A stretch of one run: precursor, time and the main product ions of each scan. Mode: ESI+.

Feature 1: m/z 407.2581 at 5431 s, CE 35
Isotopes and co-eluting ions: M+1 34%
169.0799; 183
197.1763; 179
209.1765; 233
211.2606; 381
221.1273; 195
233.0764; 220
239.1661; 701
247.1449; 334
275.1241; 486
285.3099; 190
289.2200; 196
298.1988; 642
301.2873; 281
305.1369; 202
307.2058; 284
331.2956; 197
347.0704; 201
349.2750; 405
365.2661; 211
371.3510; 243
379.4570; 312
389.3669; 999

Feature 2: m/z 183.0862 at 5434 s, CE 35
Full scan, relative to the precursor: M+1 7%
68.9883; 35
86.9331; 11
98.9411; 26
111.0142; 35
129.0504; 108
146.9547; 619
164.9910; 999

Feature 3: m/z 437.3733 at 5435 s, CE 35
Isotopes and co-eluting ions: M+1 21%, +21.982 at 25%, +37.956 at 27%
276.1681; 21
308.2625; 22
367.3523; 56
384.3842; 233
385.4599; 120
402.3470; 894
403.4014; 46
419.3640; 999
420.3118; 489

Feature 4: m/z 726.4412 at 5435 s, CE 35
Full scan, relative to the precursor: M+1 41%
297.1677; 54
307.0995; 61
402.7919; 38
409.4352; 35
441.4658; 48
457.3641; 44
461.3724; 171
475.2680; 43
501.7468; 50
511.4412; 133
524.5652; 36
529.3081; 999
547.2847; 83
555.5699; 60
605.4357; 75
641.1618; 36
667.8327; 39
673.2291; 108
680.7087; 63
691.3488; 184
708.3619; 77
709.2588; 92

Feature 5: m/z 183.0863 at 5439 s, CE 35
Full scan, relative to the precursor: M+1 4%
68.9599; 40
86.9904; 10
98.9733; 29
111.0022; 36
123.1032; 14
128.9905; 98
146.9422; 594
164.9951; 999

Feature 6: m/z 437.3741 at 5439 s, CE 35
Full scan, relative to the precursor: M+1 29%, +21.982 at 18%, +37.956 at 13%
276.2089; 17
308.2477; 15
353.0866; 11
367.2765; 67
379.2152; 10
384.3780; 215
385.4132; 84
402.3272; 819
403.4250; 25
419.4236; 999
420.2961; 472

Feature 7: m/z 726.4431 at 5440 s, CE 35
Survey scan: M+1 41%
229.2383; 34
249.2276; 63
297.1916; 224
301.2707; 34
307.1740; 90
379.3713; 43
457.4824; 42
461.2538; 163
473.3322; 71
490.9281; 37
511.3979; 162
529.3071; 999
547.1689; 236
587.5399; 49
603.7769; 37
613.5588; 44
647.1806; 36
655.4686; 85
673.3109; 121
691.4171; 288
695.3126; 95
708.9426; 115

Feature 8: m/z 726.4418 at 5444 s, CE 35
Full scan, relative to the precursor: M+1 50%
297.1147; 25
307.2599; 71
335.0699; 22
359.2784; 20
450.9467; 45
461.2823; 187
467.2772; 24
471.4948; 30
474.6903; 22
511.3046; 95
529.3422; 999
529.9941; 25
547.3735; 88
555.0577; 30
605.3998; 54
633.8043; 26
639.4609; 21
652.3044; 26
665.6037; 29
673.2189; 69
691.3610; 189
708.6843; 55

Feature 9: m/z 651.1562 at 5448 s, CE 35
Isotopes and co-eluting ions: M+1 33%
271.0907; 999
313.1353; 14
403.2401; 16
433.0854; 52
474.9931; 39
501.1738; 13
519.1769; 646
565.0104; 60
607.2066; 14
632.6596; 24
633.2918; 21

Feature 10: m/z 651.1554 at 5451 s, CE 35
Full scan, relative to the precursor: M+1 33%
271.0714; 999
403.2065; 20
433.0934; 56
475.1503; 46
501.1914; 19
519.1425; 638
565.1614; 51
632.4944; 14
633.4232; 18

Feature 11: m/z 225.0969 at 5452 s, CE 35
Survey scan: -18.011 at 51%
98.9222; 33
100.0359; 31
105.0574; 29
108.9296; 42
123.0100; 53
136.9443; 66
143.0055; 28
146.9917; 50
153.1497; 35
165.1306; 42
167.0059; 63
169.0679; 128
170.9696; 32
179.0560; 96
183.1747; 480
184.0565; 351
189.0795; 122
197.0932; 202
207.0367; 999
208.2165; 101
209.1316; 45
210.1104; 28

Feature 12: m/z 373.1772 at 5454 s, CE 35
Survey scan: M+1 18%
121.0049; 93
132.8232; 70
150.1474; 68
193.1080; 83
209.9844; 80
225.0498; 96
257.2331; 88
273.1548; 324
283.2567; 397
285.1813; 128
299.1121; 180
312.9920; 232
327.0323; 168
329.2478; 76
337.3110; 192
337.9728; 95
341.0541; 155
341.9748; 99
354.3174; 846
355.2801; 999
357.2681; 182
373.1774; 68

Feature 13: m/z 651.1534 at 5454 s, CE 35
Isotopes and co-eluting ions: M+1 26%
271.0038; 999
403.1945; 24
433.0242; 49
475.0687; 33
483.0232; 14
501.3393; 13
519.0562; 597
565.0690; 54
632.6088; 12
633.4638; 11

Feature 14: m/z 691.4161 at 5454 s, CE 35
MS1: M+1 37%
219.1900; 12
243.2846; 15
257.1342; 124
322.8236; 13
357.1494; 999
367.2579; 20
389.3651; 11
391.0995; 14
411.3493; 14
493.2219; 14
501.5938; 16
511.1195; 35
519.3197; 17
529.4570; 199
551.4786; 12
559.3365; 18
562.6832; 11
591.4969; 11
609.2442; 18
655.2952; 35
672.6381; 33
673.4687; 72

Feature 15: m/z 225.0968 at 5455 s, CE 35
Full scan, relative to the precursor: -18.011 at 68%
104.9631; 150
120.8516; 32
141.1757; 55
146.9529; 57
151.0514; 54
152.9003; 62
165.1919; 125
167.0384; 56
169.1238; 99
183.0797; 228
183.9294; 522
189.0939; 187
190.0092; 41
193.0551; 36
196.1731; 42
197.0814; 106
201.8098; 35
203.9846; 40
207.1146; 999
208.0075; 97
209.0598; 133
210.2434; 86

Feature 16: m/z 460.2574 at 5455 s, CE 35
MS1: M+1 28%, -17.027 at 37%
137.9466; 198
182.9682; 94
207.1765; 107
210.2429; 105
212.1223; 686
237.0831; 133
242.1218; 127
274.0005; 132
330.0997; 175
359.7008; 203
380.3624; 106
383.0949; 310
386.2959; 197
390.4010; 225
402.6892; 100
405.4652; 120
414.1737; 214
416.0505; 213
424.4014; 234
425.0896; 203
432.5145; 100
442.3468; 999

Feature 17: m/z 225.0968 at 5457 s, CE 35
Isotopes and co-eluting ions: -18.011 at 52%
105.0061; 60
109.0980; 62
121.1373; 72
123.0926; 72
125.1551; 36
126.1279; 42
132.9435; 55
139.0919; 40
146.8751; 47
149.1950; 47
164.9904; 110
167.1123; 42
169.1292; 92
179.1198; 38
183.0598; 310
184.0327; 561
189.0843; 280
197.2429; 170
201.9534; 37
207.0581; 999
208.0646; 68
209.1191; 66

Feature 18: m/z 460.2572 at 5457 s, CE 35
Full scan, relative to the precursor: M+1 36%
230.2100; 118
235.9808; 63
244.2624; 53
244.9957; 41
249.2625; 38
255.0245; 104
264.9902; 142
271.0233; 52
273.0482; 100
286.1455; 89
324.0598; 45
328.2528; 46
347.2276; 46
358.7202; 55
367.6864; 38
403.2075; 80
413.4251; 47
417.4595; 43
424.4512; 247
425.1435; 386
442.3099; 999
444.4361; 69

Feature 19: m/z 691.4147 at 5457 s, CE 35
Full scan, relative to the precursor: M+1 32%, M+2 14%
253.1013; 41
257.1044; 75
279.2261; 19
311.1963; 21
339.4052; 22
357.1254; 999
359.7067; 27
400.9355; 24
419.3500; 35
511.3253; 82
515.3810; 24
517.4457; 30
529.3334; 313
557.7724; 51
559.3318; 28
561.1048; 39
571.5350; 43
613.2757; 41
630.7319; 31
633.3287; 24
655.4893; 82
673.3305; 267

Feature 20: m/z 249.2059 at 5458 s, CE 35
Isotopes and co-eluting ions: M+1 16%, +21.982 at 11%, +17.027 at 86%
101.0219; 55
115.0081; 266
116.9588; 103
121.9747; 19
123.1547; 24
132.9137; 21
135.0069; 15
147.1913; 12
153.0561; 16
173.0653; 999
174.9882; 98
179.0141; 16
187.0157; 14
189.0860; 70
191.1006; 31
193.1171; 154
203.2317; 50
204.1917; 24
207.2023; 47
217.0868; 25
221.1351; 46
231.1086; 195

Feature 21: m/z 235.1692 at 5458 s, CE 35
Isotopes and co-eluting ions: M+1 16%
119.9887; 42
120.9826; 36
122.0314; 71
123.9680; 31
133.9993; 39
137.9471; 80
148.1391; 44
150.1759; 33
150.9639; 83
166.0274; 999
174.9576; 70
176.1492; 230
177.9738; 29
179.0021; 171
180.0889; 505
189.0448; 32
190.2413; 556
194.1046; 30
200.0073; 37
208.1620; 84
218.1203; 628
221.1067; 49

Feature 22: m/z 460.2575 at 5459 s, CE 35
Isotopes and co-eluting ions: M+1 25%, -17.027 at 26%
201.0925; 231
207.0045; 196
255.0605; 508
256.2582; 216
295.1425; 227
297.3409; 330
301.0785; 248
333.3263; 270
363.4009; 256
375.0853; 243
380.9453; 230
381.8798; 290
394.9008; 217
397.4489; 329
411.1470; 353
424.2268; 619
425.1501; 910
428.3784; 203
430.7358; 223
433.1615; 290
442.2176; 999
443.2889; 638

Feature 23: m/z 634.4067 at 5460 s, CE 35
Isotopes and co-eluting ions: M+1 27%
237.0976; 13
282.3451; 105
313.3549; 207
341.3069; 19
360.3702; 14
378.1812; 23
407.4398; 53
493.3665; 999
536.5685; 12
591.2020; 164
598.6813; 14
616.4677; 683

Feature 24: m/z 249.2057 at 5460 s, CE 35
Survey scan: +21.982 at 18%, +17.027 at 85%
97.0084; 12
100.9869; 80
114.9538; 347
116.8951; 118
137.1561; 12
146.9938; 17
161.1638; 14
173.0278; 999
175.0069; 78
189.1259; 12
190.9601; 24
193.0731; 268
202.9858; 19
213.1585; 16
217.1580; 16
218.9438; 15
220.0951; 15
231.1815; 180

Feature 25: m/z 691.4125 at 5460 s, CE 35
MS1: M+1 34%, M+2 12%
257.2354; 70
310.3801; 32
357.2683; 999
401.2638; 34
417.4453; 32
419.3748; 36
429.3962; 38
441.4968; 61
455.3566; 61
483.4126; 33
511.3184; 89
529.4590; 651
542.9654; 35
571.3390; 43
593.3787; 34
631.4018; 44
637.1586; 32
647.4520; 30
655.3772; 101
658.2415; 37
672.9105; 155
673.5213; 320

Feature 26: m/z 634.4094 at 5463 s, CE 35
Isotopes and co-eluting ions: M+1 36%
237.1367; 11
313.3076; 209
341.4044; 14
378.2028; 13
396.4177; 14
407.2779; 57
493.3566; 999
536.4312; 12
591.2086; 150
616.3979; 505
617.0734; 12

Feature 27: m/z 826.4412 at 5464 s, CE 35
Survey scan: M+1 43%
307.3250; 30
414.2766; 21
632.3795; 138
646.2913; 146
664.2959; 999
794.4560; 14

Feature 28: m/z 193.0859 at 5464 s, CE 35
104.9506; 16
106.9387; 53
133.1227; 23
134.9421; 267
137.0928; 13
148.0087; 18
151.0659; 12
160.9802; 149
163.0253; 524
164.9840; 999
175.1175; 15

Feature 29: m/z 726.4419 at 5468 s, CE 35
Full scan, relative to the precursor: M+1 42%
297.1291; 59
317.2708; 39
381.1205; 27
419.2392; 34
437.4645; 34
447.3179; 38
455.0340; 32
461.4034; 117
471.6563; 38
481.3885; 35
493.4543; 59
501.3828; 83
511.4229; 217
529.4442; 999
547.3138; 143
595.8552; 35
605.1226; 31
673.2943; 117
690.7689; 38
691.4316; 149
695.3792; 37
708.5455; 97

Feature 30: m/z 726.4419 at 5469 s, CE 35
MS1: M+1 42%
295.2986; 62
316.9219; 72
351.0438; 93
402.6561; 87
461.2685; 70
462.4033; 167
494.4055; 51
495.4819; 56
503.5428; 65
512.3842; 218
529.2903; 213
530.4344; 999
548.4745; 116
647.5842; 66
651.1268; 65
666.4048; 114
674.1970; 114
691.9481; 154
692.5825; 84
696.4485; 144
708.8314; 95
709.4384; 49

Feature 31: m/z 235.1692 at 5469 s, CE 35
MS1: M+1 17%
106.9882; 23
119.0505; 39
121.0415; 104
123.0503; 37
125.0757; 73
133.0913; 29
135.0100; 19
137.0370; 57
140.9777; 47
147.0894; 22
151.0610; 29
161.0830; 35
165.0074; 26
173.1831; 17
175.0662; 186
177.1248; 39
179.0714; 999
189.1833; 427
193.1579; 24
199.1458; 36
207.1692; 40
217.1676; 434

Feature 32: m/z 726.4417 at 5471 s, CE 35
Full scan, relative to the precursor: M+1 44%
223.0639; 42
297.2831; 75
307.3209; 56
375.1732; 32
439.1089; 40
457.3171; 40
459.4181; 36
461.3130; 97
501.5177; 45
511.2955; 258
529.3000; 999
547.2099; 80
550.0621; 37
571.9410; 29
655.4603; 32
673.4100; 205
689.8757; 29
691.3335; 150
695.3289; 43
707.7589; 43
708.4232; 67
709.0624; 34

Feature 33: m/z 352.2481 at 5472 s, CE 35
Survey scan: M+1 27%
152.0596; 49
156.1531; 49
176.0294; 39
178.0061; 53
183.8915; 80
193.1408; 39
207.9902; 65
211.1861; 49
220.1566; 63
234.2445; 43
263.1740; 48
270.2527; 49
276.1679; 126
278.2599; 46
289.0848; 42
293.1446; 43
307.1602; 90
310.1171; 73
311.1338; 151
322.3754; 66
334.2735; 999
335.3724; 328

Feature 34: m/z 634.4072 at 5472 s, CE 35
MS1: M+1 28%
237.1486; 21
282.3504; 129
313.3292; 229
360.3304; 15
378.3057; 16
396.2062; 12
406.9255; 30
493.4439; 999
536.6093; 23
552.6589; 11
573.5410; 11
590.7429; 35
591.4337; 101
616.4208; 621

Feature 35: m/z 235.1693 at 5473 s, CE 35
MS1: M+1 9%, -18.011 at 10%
95.0587; 17
106.9061; 14
118.9552; 16
121.0709; 99
122.9942; 43
125.0597; 49
133.1587; 14
137.0572; 35
141.0057; 40
146.9967; 29
151.0510; 26
161.0820; 30
165.0960; 35
175.1125; 163
177.0396; 39
179.0252; 999
189.0892; 322
193.1291; 30
198.9940; 22
207.1475; 40
217.1789; 332
219.0956; 15

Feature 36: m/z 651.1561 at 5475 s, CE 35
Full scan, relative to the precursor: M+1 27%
271.1448; 999
403.1179; 13
433.1032; 48
475.1549; 21
493.3944; 16
519.0941; 644
565.1145; 47
607.2123; 13
632.3497; 14
633.2379; 29

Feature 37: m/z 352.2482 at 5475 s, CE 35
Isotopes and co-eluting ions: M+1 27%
112.9250; 38
165.9315; 44
190.9812; 43
225.2513; 66
226.0863; 117
229.0584; 43
244.0391; 37
260.1575; 52
268.2503; 47
270.2527; 45
272.0279; 42
274.1523; 34
290.3205; 127
292.1799; 184
299.2137; 145
310.0734; 39
311.1280; 373
324.1366; 48
325.2287; 36
328.3217; 37
334.3532; 999
337.2121; 60

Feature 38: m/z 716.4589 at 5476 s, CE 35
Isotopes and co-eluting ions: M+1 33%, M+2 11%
225.0383; 66
335.7812; 54
373.3147; 63
469.3467; 94
487.4379; 770
501.5344; 93
505.3978; 41
519.3902; 719
525.2616; 55
529.4738; 38
595.1970; 264
595.8686; 41
611.1893; 64
649.1855; 76
662.7926; 57
663.5049; 999
680.8953; 586
681.6469; 84
684.8234; 62
698.0328; 77
699.1337; 735
707.4774; 42

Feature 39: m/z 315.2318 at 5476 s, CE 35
110.9659; 15
121.0406; 21
135.0783; 20
137.0119; 67
145.0417; 21
147.1133; 16
171.1224; 54
173.1460; 90
175.2023; 18
255.2733; 15
265.1683; 91
269.2593; 13
273.1420; 12
283.2385; 999
297.1955; 57

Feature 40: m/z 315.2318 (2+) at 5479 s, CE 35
111.0199; 12
121.0413; 20
135.0408; 27
137.0316; 60
145.0123; 31
147.0656; 19
171.1686; 41
173.1585; 114
175.1812; 19
223.2303; 12
255.2071; 29
265.2337; 118
283.1448; 999
297.1149; 83

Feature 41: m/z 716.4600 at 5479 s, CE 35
311.2055; 39
329.2522; 35
355.0920; 41
376.3936; 34
395.1937; 53
414.7075; 37
461.2809; 41
469.5367; 85
487.3275; 503
507.3500; 58
519.3589; 921
536.9488; 45
585.8868; 34
593.2187; 36
595.2706; 84
631.2148; 148
649.2973; 139
655.1903; 51
663.4124; 999
680.7520; 463
681.3607; 254
699.1780; 426

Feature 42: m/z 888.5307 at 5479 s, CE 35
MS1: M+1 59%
312.8498; 77
373.3040; 85
390.2299; 61
395.3396; 60
428.9351; 47
437.6658; 52
516.4943; 49
529.4149; 999
574.2548; 185
595.6945; 68
655.0764; 121
673.5997; 306
708.6458; 50
754.3098; 85
796.1765; 66
800.4427; 106
810.9281; 62
830.5567; 168
851.0508; 59
852.6703; 219
856.6931; 49
870.9354; 71

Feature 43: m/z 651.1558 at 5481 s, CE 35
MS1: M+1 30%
271.0667; 999
313.0826; 13
403.1093; 14
433.0240; 53
475.1045; 36
493.4765; 25
501.1658; 15
519.1625; 679
565.1716; 65
632.6752; 25
633.4943; 16

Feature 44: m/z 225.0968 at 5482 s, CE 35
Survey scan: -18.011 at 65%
95.0571; 48
97.0007; 33
100.0461; 48
104.9937; 67
123.1015; 61
133.0932; 36
136.9385; 29
141.0612; 68
149.1203; 51
151.0392; 30
155.0285; 43
164.9507; 79
167.0868; 61
169.0782; 61
179.0742; 112
183.0289; 171
183.9420; 375
189.1131; 113
197.2196; 65
206.9751; 999
208.0934; 92
209.0806; 111

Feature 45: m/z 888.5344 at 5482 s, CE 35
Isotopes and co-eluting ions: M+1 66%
367.3913; 43
437.5102; 128
455.5105; 61
467.3580; 65
484.3594; 67
511.4277; 210
529.4833; 999
557.6349; 51
585.5132; 84
631.9196; 72
637.6066; 67
642.3881; 59
669.7280; 77
673.2747; 517
691.6541; 114
714.4840; 44
726.6883; 64
743.8878; 61
757.4895; 62
798.6650; 62
870.2617; 79
871.1666; 46

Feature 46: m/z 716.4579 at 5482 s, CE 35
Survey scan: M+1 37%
307.2560; 45
369.3683; 40
395.4645; 48
407.4317; 40
431.3423; 43
461.5117; 58
469.3820; 130
487.3986; 316
501.5823; 49
519.2835; 292
531.9202; 42
612.5941; 41
627.4478; 42
645.4253; 46
649.2028; 88
663.4258; 999
678.7792; 83
680.8376; 606
698.1745; 225
699.0345; 161
707.4879; 52
708.3658; 76

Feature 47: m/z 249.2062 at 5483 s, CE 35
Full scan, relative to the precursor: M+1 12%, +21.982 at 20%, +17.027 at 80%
100.9711; 60
104.9029; 10
114.8891; 332
116.8939; 134
123.1385; 11
137.0096; 48
172.9893; 999
174.9809; 70
189.0380; 25
191.2081; 17
193.1327; 666
203.2131; 19
207.0823; 31
231.0221; 154

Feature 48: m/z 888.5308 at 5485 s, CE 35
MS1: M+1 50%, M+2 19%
324.8854; 36
437.4615; 51
475.3257; 31
508.2836; 31
511.5927; 48
527.6545; 45
529.3577; 999
547.8050; 29
619.7851; 43
626.7926; 41
632.2478; 38
660.4390; 49
673.3958; 531
691.3748; 119
706.5167; 58
725.0602; 35
726.2122; 133
726.8842; 54
754.2999; 61
758.3442; 81
800.8360; 54
835.0692; 30

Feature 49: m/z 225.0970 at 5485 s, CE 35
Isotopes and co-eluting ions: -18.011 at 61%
100.1069; 30
104.9993; 43
123.0715; 26
137.0970; 34
140.9267; 25
142.9492; 45
147.1694; 52
149.0569; 42
153.0302; 59
154.9063; 79
165.0128; 198
167.0794; 60
168.9527; 113
171.0527; 48
179.0587; 138
182.9780; 293
183.9121; 600
189.1672; 168
197.1069; 204
201.7923; 27
207.0052; 999
208.0990; 77

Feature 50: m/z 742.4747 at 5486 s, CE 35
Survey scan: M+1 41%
261.0318; 209
321.2160; 193
323.3441; 313
411.8716; 207
440.2569; 231
443.6819; 129
479.2698; 310
497.0034; 249
508.4384; 199
511.2128; 233
527.3322; 436
545.3570; 999
576.4592; 171
586.8917; 280
638.5644; 123
660.5223; 116
671.0276; 145
682.6548; 144
689.1333; 349
703.9602; 110
707.0178; 174
725.5936; 195

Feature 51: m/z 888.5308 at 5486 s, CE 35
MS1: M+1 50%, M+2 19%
377.2988; 120
445.0176; 109
485.2507; 137
489.2626; 155
517.5027; 195
529.7858; 439
530.5742; 952
578.4549; 120
625.4608; 120
632.4332; 106
660.9183; 127
674.1982; 999
692.3589; 196
707.3093; 138
709.0499; 114
719.1083; 131
755.4780; 103
773.2469; 316
797.2175; 208
829.5610; 269
845.5492; 125
871.2836; 364

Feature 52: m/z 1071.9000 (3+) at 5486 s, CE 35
621.8163; 370
622.8253; 321
641.3477; 218
656.3503; 343
726.5847; 183
729.9806; 213
739.4519; 339
774.7389; 136
809.9529; 287
855.7035; 394
933.8347; 277
934.5811; 201
971.5762; 532
1053.6260; 737
1220.3092; 292
1221.3699; 291
1268.9467; 999
1312.3732; 372
1346.9235; 628
1408.2968; 965
1460.3057; 200
1469.2433; 150

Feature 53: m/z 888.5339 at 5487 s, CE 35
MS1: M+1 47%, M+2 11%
268.9593; 121
309.3645; 115
336.2827; 92
437.8268; 104
445.2247; 94
497.4841; 119
506.5436; 107
529.4547; 236
530.5197; 956
547.0063; 80
549.3324; 199
571.1669; 114
633.2175; 87
655.2083; 92
659.6501; 225
673.5845; 291
674.3807; 999
692.3197; 88
708.9878; 88
812.3262; 95
836.3571; 86
870.0141; 105

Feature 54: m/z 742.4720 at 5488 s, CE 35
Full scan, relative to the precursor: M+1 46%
247.1720; 227
277.3258; 129
328.7698; 168
333.3511; 218
364.0363; 364
375.1342; 316
382.0389; 173
460.0840; 308
464.6536; 189
479.5016; 204
503.7045; 143
524.0668; 153
527.4586; 165
543.8195; 157
545.4442; 999
601.6091; 149
611.6828; 488
647.3461; 141
689.5500; 812
695.9917; 148
706.3795; 449
725.5697; 175

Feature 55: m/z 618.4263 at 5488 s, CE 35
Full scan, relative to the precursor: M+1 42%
196.2047; 118
199.0107; 204
207.1844; 197
221.0912; 221
233.0472; 255
255.0774; 298
273.2274; 105
285.2144; 175
299.2809; 120
307.2005; 152
311.2160; 190
317.0561; 106
360.2747; 119
383.3742; 504
399.3649; 108
493.6992; 105
526.3442; 110
558.2266; 113
564.5484; 172
582.3087; 746
600.3190; 999
601.0768; 122

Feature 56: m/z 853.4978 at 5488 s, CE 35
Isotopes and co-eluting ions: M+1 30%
291.1700; 212
314.9504; 239
385.3454; 263
388.2368; 536
393.3702; 210
405.0612; 236
433.4775; 327
455.4286; 277
475.2023; 399
493.3680; 228
541.6624; 364
578.0343; 331
637.0948; 433
639.3365; 202
663.4562; 220
691.4825; 736
693.7784; 193
785.6071; 282
811.4155; 277
817.9600; 250
835.6843; 999
836.8036; 190

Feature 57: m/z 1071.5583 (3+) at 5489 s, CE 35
429.2823; 106
432.4673; 146
489.1917; 252
493.4760; 81
503.4449; 74
575.6396; 71
617.2113; 106
769.5192; 151
774.1758; 297
844.2417; 185
924.9553; 190
965.6156; 106
1000.8708; 159
1007.0461; 70
1039.3845; 159
1053.0836; 81
1215.2837; 100
1220.1261; 266
1221.8641; 121
1269.3667; 165
1292.3663; 999
1544.0469; 93

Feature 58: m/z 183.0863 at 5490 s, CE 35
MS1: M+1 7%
68.9724; 41
86.9198; 11
98.9555; 29
110.9457; 33
122.9889; 14
128.9232; 120
147.0520; 657
164.9826; 999

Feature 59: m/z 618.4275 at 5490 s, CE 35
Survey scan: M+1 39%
209.0571; 181
221.1189; 261
225.1789; 197
249.1498; 122
255.2242; 124
259.1736; 124
263.1559; 145
267.0702; 128
270.1213; 165
271.2596; 153
276.7832; 118
345.3499; 169
364.2975; 135
365.3033; 121
383.2856; 243
414.3700; 141
429.2591; 165
475.3799; 116
477.3734; 215
490.3632; 214
582.2844; 816
600.2778; 999

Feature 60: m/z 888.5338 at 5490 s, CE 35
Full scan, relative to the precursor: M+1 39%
284.2476; 109
297.0912; 188
409.4294; 149
503.2713; 166
512.0947; 116
523.3375; 97
529.3453; 397
530.2661; 999
530.9313; 141
548.3578; 92
653.3696; 189
656.5059; 140
673.3893; 556
674.3698; 540
685.2751; 134
686.4971; 95
692.3071; 291
782.2007; 98
846.5451; 103
857.7625; 108
870.9045; 97
872.0881; 158

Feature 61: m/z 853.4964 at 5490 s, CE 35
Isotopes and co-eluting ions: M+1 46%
289.2352; 423
321.2385; 245
324.3824; 674
421.4318; 525
462.3220; 218
534.9824; 364
543.3459; 387
575.2276; 312
591.4754; 342
609.7358; 235
618.1481; 327
619.9324; 403
665.2190; 328
670.9767; 255
697.5133; 262
700.6528; 354
718.2812; 375
723.7811; 246
766.6732; 279
807.1957; 437
811.6066; 298
835.6846; 999

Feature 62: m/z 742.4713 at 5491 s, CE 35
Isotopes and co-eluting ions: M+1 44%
340.3597; 256
472.7625; 245
505.2903; 252
527.0637; 501
533.6215; 323
536.4032; 331
545.3994; 626
610.3838; 240
612.4917; 490
613.2151; 296
617.1339; 342
635.2245; 489
639.0486; 296
648.1042; 244
681.1280; 220
682.5316; 323
689.2312; 479
692.3859; 279
707.5997; 240
710.5976; 824
724.6215; 999
725.4970; 276

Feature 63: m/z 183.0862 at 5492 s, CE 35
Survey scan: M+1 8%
68.9567; 42
86.8726; 12
98.9634; 33
111.0210; 31
123.0426; 19
129.0526; 110
147.0351; 617
164.9211; 999

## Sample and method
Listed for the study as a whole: Petroselinum crispum, blank sample
Acquired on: LTQ-FT (Thermo Fisher Scientific)
Sample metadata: tissue: shoot; treatment: greenhouse grown; organism: Petroselinum crispum; cultivar: Paramount
Study: LC-MS analysis of parsley
Repository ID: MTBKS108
